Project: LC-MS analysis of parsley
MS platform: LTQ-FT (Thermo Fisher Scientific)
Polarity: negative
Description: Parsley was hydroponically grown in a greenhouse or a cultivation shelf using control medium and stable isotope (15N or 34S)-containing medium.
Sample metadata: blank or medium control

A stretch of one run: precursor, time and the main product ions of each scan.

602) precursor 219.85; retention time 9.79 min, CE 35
strong (>30%): 201.89 204.94
medium (5-30%): 175.89 192.96 220.02
weak (<5%): 83.27

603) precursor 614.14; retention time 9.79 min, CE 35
strong (>30%): 569.34 591.45
medium (5-30%): 298.92 466.02 469.66 527.23 567.77

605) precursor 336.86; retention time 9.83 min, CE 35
strong (>30%): 190.87 292.93
medium (5-30%): 146.97 248.98 262.86 290.90 328.71
weak (<5%): 102.98 188.99 191.75 300.91 316.90 318.86 322.36

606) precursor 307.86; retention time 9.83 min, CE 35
strong (>30%): 263.86
medium (5-30%): 215.96 261.02
weak (<5%): 218.02 224.11 262.02 290.25

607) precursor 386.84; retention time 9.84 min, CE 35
strong (>30%): 340.87
medium (5-30%): 369.02
weak (<5%): 342.79

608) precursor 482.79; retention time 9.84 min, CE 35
strong (>30%): 336.85
medium (5-30%): 408.88 436.97 438.67 464.84
weak (<5%): 191.10 262.99 292.89 338.95 392.00 393.08 425.39 450.30 482.97

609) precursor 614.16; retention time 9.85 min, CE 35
strong (>30%): 454.03 523.78 567.78 577.90 595.84
medium (5-30%): 478.04 524.58 546.97

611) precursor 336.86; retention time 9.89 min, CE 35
strong (>30%): 190.89 292.93
medium (5-30%): 146.81 262.80
weak (<5%): 290.92

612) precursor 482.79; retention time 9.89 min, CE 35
strong (>30%): 336.86
medium (5-30%): 420.87 436.21
weak (<5%): 191.05 353.14 391.52 409.01 414.96 436.94 450.09 465.03

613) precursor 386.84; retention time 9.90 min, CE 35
strong (>30%): 340.81
medium (5-30%): 363.98 368.73
weak (<5%): 341.41 342.76 360.87 369.36

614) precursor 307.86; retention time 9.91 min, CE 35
strong (>30%): 263.93
medium (5-30%): 215.96 235.55 260.96 261.89 263.00 289.46
weak (<5%): 218.02 219.35 279.82

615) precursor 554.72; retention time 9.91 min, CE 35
strong (>30%): 480.66 486.80 498.82 536.95 548.03
medium (5-30%): 246.19 311.27 409.00 426.20 464.91 482.97 498.12 508.76 510.43

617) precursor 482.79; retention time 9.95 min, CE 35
strong (>30%): 336.90
weak (<5%): 190.87 292.86 436.86 438.89

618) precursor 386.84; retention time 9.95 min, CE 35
strong (>30%): 340.87
medium (5-30%): 368.95
weak (<5%): 342.89

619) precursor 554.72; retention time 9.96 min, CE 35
strong (>30%): 480.74 498.46
medium (5-30%): 408.83 510.68
weak (<5%): 364.91

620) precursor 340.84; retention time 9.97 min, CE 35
strong (>30%): 294.85 296.88 322.91
medium (5-30%): 250.95 312.78
weak (<5%): 183.14 191.03 313.41 341.01

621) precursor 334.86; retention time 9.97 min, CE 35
strong (>30%): 290.90
medium (5-30%): 146.55 188.88 190.93 260.98 267.17 288.74 299.42 309.16
weak (<5%): 189.52 244.89 278.83 316.87

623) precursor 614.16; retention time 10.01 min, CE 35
strong (>30%): 435.81 523.92 567.18 567.90 568.84 600.00
medium (5-30%): 455.93 470.42 479.41 481.12 517.03 569.66 605.84

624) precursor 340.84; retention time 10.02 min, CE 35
strong (>30%): 294.87 296.94 322.94
medium (5-30%): 183.04 190.69 273.19 312.95 340.47
weak (<5%): 193.29 195.76 244.95 248.39 250.72 324.30

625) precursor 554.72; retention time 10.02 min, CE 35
strong (>30%): 408.88 480.87
medium (5-30%): 182.97 203.81 463.64 466.94 486.77 508.10 508.99 510.77 511.71 523.68 537.22
weak (<5%): 497.09

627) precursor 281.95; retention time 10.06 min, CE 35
strong (>30%): 235.96
medium (5-30%): 263.80
weak (<5%): 238.12 245.89

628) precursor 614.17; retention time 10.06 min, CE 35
strong (>30%): 207.86 353.27 530.04 541.83 544.73 552.93 566.08 567.59 568.27 605.73 613.96
medium (5-30%): 248.22 551.68 585.79

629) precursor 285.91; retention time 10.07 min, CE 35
strong (>30%): 240.08
medium (5-30%): 239.34 241.81 267.77
weak (<5%): 214.16 250.05

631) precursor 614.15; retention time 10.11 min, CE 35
strong (>30%): 443.37 544.95 567.94 587.82
medium (5-30%): 322.45 386.91 482.05 568.63 577.87 582.97 596.54

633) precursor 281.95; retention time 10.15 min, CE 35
strong (>30%): 236.00
medium (5-30%): 237.88 263.98
weak (<5%): 245.86 253.80 281.84

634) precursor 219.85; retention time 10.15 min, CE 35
strong (>30%): 201.82 204.92
medium (5-30%): 126.92 176.02 184.01 219.98
weak (<5%): 126.18 133.07 147.91 175.04 184.97

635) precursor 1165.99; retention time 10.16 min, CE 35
strong (>30%): 1006.09
medium (5-30%): 934.07

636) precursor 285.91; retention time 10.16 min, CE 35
strong (>30%): 239.91
medium (5-30%): 241.61
weak (<5%): 242.23 257.45 269.07

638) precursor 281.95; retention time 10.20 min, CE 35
strong (>30%): 236.01
medium (5-30%): 238.12 263.96
weak (<5%): 245.97

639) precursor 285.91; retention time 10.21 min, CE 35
strong (>30%): 239.95
medium (5-30%): 241.93
weak (<5%): 223.28 250.04 258.20 267.63

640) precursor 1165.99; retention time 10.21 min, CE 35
strong (>30%): 1006.16 1160.34

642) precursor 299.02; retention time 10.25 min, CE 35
strong (>30%): 252.99
weak (<5%): 213.16 270.76

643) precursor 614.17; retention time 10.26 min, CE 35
strong (>30%): 503.62 512.99 521.74 540.84 568.12 568.85 570.96 596.26 599.11 606.43

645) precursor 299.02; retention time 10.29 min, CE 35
strong (>30%): 253.02
weak (<5%): 254.90

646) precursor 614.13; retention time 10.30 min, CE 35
strong (>30%): 569.88 605.97
medium (5-30%): 460.99 540.74 543.08 567.72 596.06

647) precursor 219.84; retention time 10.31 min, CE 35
strong (>30%): 201.91
medium (5-30%): 175.79 202.93 204.78 219.99
weak (<5%): 126.08 145.73 147.08 163.84 177.11 181.91 183.97 191.14 191.92

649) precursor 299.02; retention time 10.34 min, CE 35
strong (>30%): 253.10
weak (<5%): 198.21 231.07 255.06 281.06

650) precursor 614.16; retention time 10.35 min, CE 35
strong (>30%): 391.53 435.82 517.72 567.81 570.86 585.82 595.88 604.54 614.33
medium (5-30%): 528.19 561.69

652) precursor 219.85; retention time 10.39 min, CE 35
strong (>30%): 201.83 204.79
medium (5-30%): 145.96 174.90 175.93 183.82 205.49
weak (<5%): 157.22 158.85 160.82 182.04 202.92 203.97 219.91

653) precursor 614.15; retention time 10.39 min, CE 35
strong (>30%): 528.88 552.98 567.67 571.51 595.88 597.31 605.90
medium (5-30%): 437.85

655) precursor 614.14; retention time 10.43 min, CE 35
strong (>30%): 248.20 368.06 477.88 517.76 551.99 555.83 556.95 567.82 604.34 605.25 614.24
medium (5-30%): 545.91 596.80

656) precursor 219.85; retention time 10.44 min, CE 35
strong (>30%): 201.83 204.83
medium (5-30%): 121.06 173.99 175.94 183.83
weak (<5%): 130.94 185.03 191.89

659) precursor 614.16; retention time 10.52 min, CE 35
strong (>30%): 434.09 595.57 613.85
medium (5-30%): 514.93 525.91 533.93 545.60 596.40

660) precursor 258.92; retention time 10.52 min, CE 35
strong (>30%): 190.87
weak (<5%): 213.19 215.00 240.75

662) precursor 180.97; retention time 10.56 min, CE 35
strong (>30%): 112.90
medium (5-30%): 136.90

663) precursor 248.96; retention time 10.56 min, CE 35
strong (>30%): 112.96 180.89
medium (5-30%): 203.00
weak (<5%): 161.04 177.02 231.17

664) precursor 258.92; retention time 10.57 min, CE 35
strong (>30%): 190.95
medium (5-30%): 213.09 214.89
weak (<5%): 240.99

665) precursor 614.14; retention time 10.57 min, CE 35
strong (>30%): 392.03 550.01 564.98 595.89
medium (5-30%): 477.19 488.11 568.99

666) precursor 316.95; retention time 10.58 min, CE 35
strong (>30%): 180.85 248.97
medium (5-30%): 271.17 282.36 299.06
weak (<5%): 112.98 222.89 232.15 273.25

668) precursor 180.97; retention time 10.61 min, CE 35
strong (>30%): 112.97
medium (5-30%): 136.95

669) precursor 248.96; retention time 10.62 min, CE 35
strong (>30%): 112.98 180.93
medium (5-30%): 184.51 203.09

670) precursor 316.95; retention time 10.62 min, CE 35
strong (>30%): 180.90 248.94
medium (5-30%): 112.93 233.29 271.05
weak (<5%): 270.13

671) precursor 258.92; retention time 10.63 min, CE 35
strong (>30%): 190.92
medium (5-30%): 212.84 240.97

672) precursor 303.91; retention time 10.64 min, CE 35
strong (>30%): 235.94
medium (5-30%): 257.14 258.16 259.93
weak (<5%): 247.14

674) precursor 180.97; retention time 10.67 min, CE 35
strong (>30%): 112.92
medium (5-30%): 136.90

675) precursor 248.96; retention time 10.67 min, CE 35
strong (>30%): 112.96 180.94
medium (5-30%): 184.42 221.18
weak (<5%): 164.88 203.01 204.97 222.04 230.61

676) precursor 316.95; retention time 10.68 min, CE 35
strong (>30%): 180.97 248.92
medium (5-30%): 270.75
weak (<5%): 222.97

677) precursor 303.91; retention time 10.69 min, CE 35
strong (>30%): 235.97
medium (5-30%): 257.16 258.17 259.54 285.42 286.07 286.84
weak (<5%): 283.22

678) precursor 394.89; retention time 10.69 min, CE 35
strong (>30%): 326.97
medium (5-30%): 191.14 235.86 237.16 258.80 305.06 331.17 350.67 351.27 376.78
weak (<5%): 311.05 348.96 381.10

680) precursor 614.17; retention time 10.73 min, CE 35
strong (>30%): 470.93 567.68 577.04
medium (5-30%): 595.89

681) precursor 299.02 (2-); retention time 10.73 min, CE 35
strong (>30%): 253.01
medium (5-30%): 231.03 254.95
weak (<5%): 207.06 270.96 280.98

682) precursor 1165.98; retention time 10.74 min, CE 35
strong (>30%): 905.71 1005.99
weak (<5%): 806.21

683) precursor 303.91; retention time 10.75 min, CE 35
strong (>30%): 235.95
medium (5-30%): 257.17 258.09 259.19
weak (<5%): 173.43 186.07 215.96 227.04 259.80 275.23 289.17

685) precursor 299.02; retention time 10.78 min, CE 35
strong (>30%): 252.98
medium (5-30%): 230.94
weak (<5%): 237.30 254.06

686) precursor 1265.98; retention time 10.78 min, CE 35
strong (>30%): 1106.12

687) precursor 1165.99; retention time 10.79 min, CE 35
strong (>30%): 1006.01
medium (5-30%): 1006.64
weak (<5%): 527.49 905.85

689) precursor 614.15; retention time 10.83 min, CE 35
strong (>30%): 545.81 567.62 569.73
medium (5-30%): 468.17 529.99 540.89 578.30 605.25
weak (<5%): 549.74

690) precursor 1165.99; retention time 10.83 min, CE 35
strong (>30%): 1006.23
medium (5-30%): 1147.28
weak (<5%): 906.35 1146.14

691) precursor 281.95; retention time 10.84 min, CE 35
strong (>30%): 235.93
medium (5-30%): 263.79
weak (<5%): 195.81 246.01

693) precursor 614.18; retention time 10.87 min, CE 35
strong (>30%): 545.75 546.67 567.80 595.84
medium (5-30%): 550.64 552.72 569.69 591.80

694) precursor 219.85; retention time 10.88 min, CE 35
strong (>30%): 201.80
medium (5-30%): 175.99 204.84 219.85
weak (<5%): 174.23

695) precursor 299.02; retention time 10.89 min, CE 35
strong (>30%): 253.09
weak (<5%): 231.13 284.12

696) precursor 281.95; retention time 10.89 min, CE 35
strong (>30%): 235.81
medium (5-30%): 263.82
weak (<5%): 223.91 236.44 245.84

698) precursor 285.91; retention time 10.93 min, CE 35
strong (>30%): 239.87
medium (5-30%): 242.07
weak (<5%): 218.93 223.23 244.15

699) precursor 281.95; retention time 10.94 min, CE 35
strong (>30%): 235.88
medium (5-30%): 264.05
weak (<5%): 245.97

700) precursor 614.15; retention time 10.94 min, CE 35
strong (>30%): 541.00 547.03 549.80 582.16 591.50 595.61
medium (5-30%): 400.01 567.78

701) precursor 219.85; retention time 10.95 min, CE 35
strong (>30%): 201.91
medium (5-30%): 204.79 220.01
weak (<5%): 90.12 160.96 173.09 175.64 184.06

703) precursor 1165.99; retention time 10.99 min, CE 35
strong (>30%): 1006.15
weak (<5%): 1157.30

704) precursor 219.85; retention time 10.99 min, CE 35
strong (>30%): 201.24 201.96 204.91
medium (5-30%): 172.85 175.14 175.99
weak (<5%): 75.06 145.89 183.95 192.22 219.83

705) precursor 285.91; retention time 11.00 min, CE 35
strong (>30%): 240.00
medium (5-30%): 241.80
weak (<5%): 213.91 247.95 249.94 262.95 268.87 276.48

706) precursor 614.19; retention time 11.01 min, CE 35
strong (>30%): 568.09 568.85 590.89
medium (5-30%): 414.44 595.03

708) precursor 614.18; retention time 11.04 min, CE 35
strong (>30%): 523.13 567.86 590.40 595.77
medium (5-30%): 570.71 583.32 599.46

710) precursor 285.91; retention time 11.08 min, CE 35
strong (>30%): 240.00
medium (5-30%): 242.17
weak (<5%): 267.87

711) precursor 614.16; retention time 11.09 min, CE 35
strong (>30%): 552.29 567.99 570.84
medium (5-30%): 479.13 523.75 525.71 546.20 596.96 613.87

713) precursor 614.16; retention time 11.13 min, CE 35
strong (>30%): 534.31 569.82 577.65 591.29 600.41 613.83
medium (5-30%): 569.02

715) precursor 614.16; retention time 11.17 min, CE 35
strong (>30%): 569.57 595.90
medium (5-30%): 567.82 598.62 604.51

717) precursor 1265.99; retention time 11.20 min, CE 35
strong (>30%): 1006.11 1106.51
medium (5-30%): 905.93 1173.07

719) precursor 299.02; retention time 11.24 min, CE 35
strong (>30%): 253.14
weak (<5%): 207.11 254.53 263.93

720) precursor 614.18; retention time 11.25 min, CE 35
strong (>30%): 521.95 525.00 550.82 567.63 568.68 595.90
medium (5-30%): 277.06 465.59 533.43 569.84

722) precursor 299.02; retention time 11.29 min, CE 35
strong (>30%): 253.04
weak (<5%): 255.02 280.91

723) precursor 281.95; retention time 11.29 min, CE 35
strong (>30%): 235.87
medium (5-30%): 246.00 263.95
weak (<5%): 238.09 253.91
